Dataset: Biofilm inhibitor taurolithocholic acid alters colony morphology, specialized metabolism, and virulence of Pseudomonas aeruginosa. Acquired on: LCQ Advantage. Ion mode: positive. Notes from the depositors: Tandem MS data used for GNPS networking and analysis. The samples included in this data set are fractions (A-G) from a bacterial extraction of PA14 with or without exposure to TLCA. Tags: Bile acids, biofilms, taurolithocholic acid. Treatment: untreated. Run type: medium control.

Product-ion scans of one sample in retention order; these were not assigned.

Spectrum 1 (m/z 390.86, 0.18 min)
# Peak m/z,Abund
149.01,100
166.68,10
179.93,16
259.92,2
260.59,10
278.83,46

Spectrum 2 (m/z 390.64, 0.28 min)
# Peak m/z,Abund
148.82,76
166.79,45
256.20,4
259.98,7
260.58,5
278.59,100
372.35,5

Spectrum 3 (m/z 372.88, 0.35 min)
# Peak m/z,Abund
147.65,2
285.69,21
354.64,6
355.85,100
356.86,93

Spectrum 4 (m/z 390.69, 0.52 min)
# Peak m/z,Abund
112.38,9
148.96,100
166.71,27
250.67,3
260.67,24
278.83,97
372.78,9

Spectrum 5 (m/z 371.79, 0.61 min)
# Peak m/z,Abund
240.76,2
258.91,6
267.94,2
284.63,13
338.69,2
354.85,100
355.80,45

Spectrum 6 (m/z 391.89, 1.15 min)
# Peak m/z,Abund
149.03,100
166.71,22
259.31,10
260.47,5
261.37,5
277.10,9
278.78,53
279.75,15

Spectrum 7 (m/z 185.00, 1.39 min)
# Peak m/z,Abund
72.84,23
80.78,10
82.74,15
92.84,12
96.93,23
113.01,7
122.64,20
126.51,12
148.94,18
166.70,100
184.80,36

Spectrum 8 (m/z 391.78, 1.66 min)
# Peak m/z,Abund
112.59,6
148.92,54
150.02,13
166.69,48
167.87,5
278.33,100
279.11,3
279.80,14

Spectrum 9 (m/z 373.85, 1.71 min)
# Peak m/z,Abund
286.64,22
287.71,4
355.77,12
356.83,100
357.70,79
373.89,11

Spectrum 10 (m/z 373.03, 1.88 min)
# Peak m/z,Abund
242.04,2
268.90,4
285.54,8
287.01,12
355.81,30
356.80,100

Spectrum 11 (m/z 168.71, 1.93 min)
# Peak m/z,Abund
86.77,7
106.50,8
108.76,40
122.64,27
124.02,8
132.80,26
149.55,7
150.62,100
168.75,39

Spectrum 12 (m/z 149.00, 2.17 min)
# Peak m/z,Abund
72.83,5
102.39,1
115.89,6
116.59,100
120.74,4
130.90,2
132.12,3
134.44,30
139.53,3
148.93,25

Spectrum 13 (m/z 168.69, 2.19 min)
# Peak m/z,Abund
76.92,5
95.87,6
96.82,12
105.75,10
106.77,25
122.90,7
123.92,4
132.74,3
136.57,22
137.73,4
138.97,7
140.54,4
150.64,100
154.33,30

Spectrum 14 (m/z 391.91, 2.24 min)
# Peak m/z,Abund
112.48,4
113.68,2
148.38,2
148.98,100
149.91,6
166.69,46
167.55,2
259.66,4
260.47,15
278.07,8
278.73,62
279.74,6
288.56,2
302.74,1
331.61,2
342.06,1
363.88,1

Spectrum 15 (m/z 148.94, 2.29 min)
# Peak m/z,Abund
72.99,13
92.85,15
102.60,11
104.81,10
115.64,3
116.60,100
128.77,6
129.91,32
130.94,9
133.23,4
134.61,38
147.17,5
148.85,4

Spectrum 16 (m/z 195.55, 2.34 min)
# Peak m/z,Abund
130.67,7
132.81,18
150.92,13
159.00,12
162.67,100
163.65,18
166.90,18
167.61,2
177.04,33
178.57,26
179.26,5
180.48,37
183.60,4
195.63,56

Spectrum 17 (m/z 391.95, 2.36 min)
# Peak m/z,Abund
112.59,3
148.96,100
149.92,8
162.99,4
166.73,47
167.61,3
183.63,2
208.99,1
260.40,15
278.75,57
279.60,7
301.57,1
303.12,3
320.22,1
362.11,2
374.64,1
379.50,2

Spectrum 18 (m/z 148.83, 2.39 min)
# Peak m/z,Abund
58.78,8
73.34,4
102.71,10
103.73,5
115.53,13
116.56,100
118.76,11
120.70,24
122.60,7
129.88,32
130.88,44
134.59,25
138.73,4
148.56,6

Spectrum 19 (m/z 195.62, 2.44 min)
# Peak m/z,Abund
138.40,8
149.67,6
150.79,3
159.00,10
162.92,29
163.67,100
166.69,9
176.99,7
178.96,10
180.69,54
181.61,12
195.47,6

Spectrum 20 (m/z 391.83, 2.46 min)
# Peak m/z,Abund
148.97,100
150.01,8
165.58,2
166.77,45
180.82,5
251.28,3
260.36,24
261.15,2
277.95,9
278.73,48
279.85,3
362.00,3
362.80,4
373.10,2

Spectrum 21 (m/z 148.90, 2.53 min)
# Peak m/z,Abund
71.76,8
84.76,18
89.77,7
101.69,8
102.61,10
104.66,10
116.58,100
120.82,7
129.93,23
130.73,14
134.59,57
135.47,2

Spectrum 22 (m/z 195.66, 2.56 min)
# Peak m/z,Abund
72.80,3
88.91,3
116.42,4
131.75,2
132.63,2
134.72,5
136.02,3
139.10,7
148.24,7
156.27,4
159.50,2
162.68,17
163.67,100
166.72,6
176.99,12
179.57,8
180.83,23
181.55,46
192.92,4
195.62,8

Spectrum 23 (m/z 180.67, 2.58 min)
# Peak m/z,Abund
56.63,7
96.65,4
104.80,19
105.49,9
120.53,9
121.14,10
121.86,5
122.92,9
124.49,2
129.90,2
134.45,11
147.65,11
148.71,10
149.60,7
154.52,4
161.89,5
162.89,100
163.67,8
165.75,23
166.75,21

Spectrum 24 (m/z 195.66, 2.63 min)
# Peak m/z,Abund
86.83,3
131.09,6
132.83,3
136.88,6
150.59,5
162.63,30
163.76,100
167.11,2
176.80,12
177.96,7
179.66,30
181.22,34
181.84,13
183.43,6
184.55,1
186.49,7
195.95,3

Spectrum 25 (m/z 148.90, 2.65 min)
# Peak m/z,Abund
72.56,8
84.68,6
105.19,4
106.76,7
116.67,100
127.94,4
130.68,49
133.30,23
134.46,81
148.66,8

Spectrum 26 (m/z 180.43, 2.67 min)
# Peak m/z,Abund
78.86,15
101.89,15
118.79,15
122.88,22
129.91,17
132.38,6
136.53,6
138.98,26
147.60,4
149.26,10
152.29,13
161.76,28
162.85,100
165.27,40
166.58,24

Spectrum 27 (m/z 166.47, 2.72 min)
# Peak m/z,Abund
104.69,77
108.91,8
119.63,9
120.69,7
129.87,10
130.81,20
134.08,13
134.77,53
137.47,4
139.16,10
147.48,5
148.85,100
149.75,24
151.14,28
151.75,11
152.69,86

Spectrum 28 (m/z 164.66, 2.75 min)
# Peak m/z,Abund
102.73,4
103.57,9
104.97,7
107.77,9
117.10,3
117.81,5
118.46,2
119.80,2
120.61,5
126.73,8
130.99,4
131.73,59
132.86,31
133.63,100
134.89,3
135.73,10
145.21,3
146.72,8
149.56,96
150.51,51
164.56,3

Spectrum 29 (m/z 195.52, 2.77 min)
# Peak m/z,Abund
70.89,15
106.96,7
117.06,7
132.72,10
135.17,8
136.52,9
148.75,30
159.88,6
161.86,11
162.84,100
163.65,42
176.90,20
178.92,17
180.58,22
181.49,44
195.13,8

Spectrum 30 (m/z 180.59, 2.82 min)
# Peak m/z,Abund
104.51,8
107.05,5
122.75,3
124.85,8
132.69,5
134.44,6
138.63,9
147.81,18
148.99,23
151.91,6
162.75,100
164.54,3
166.11,29
166.82,24
180.92,11
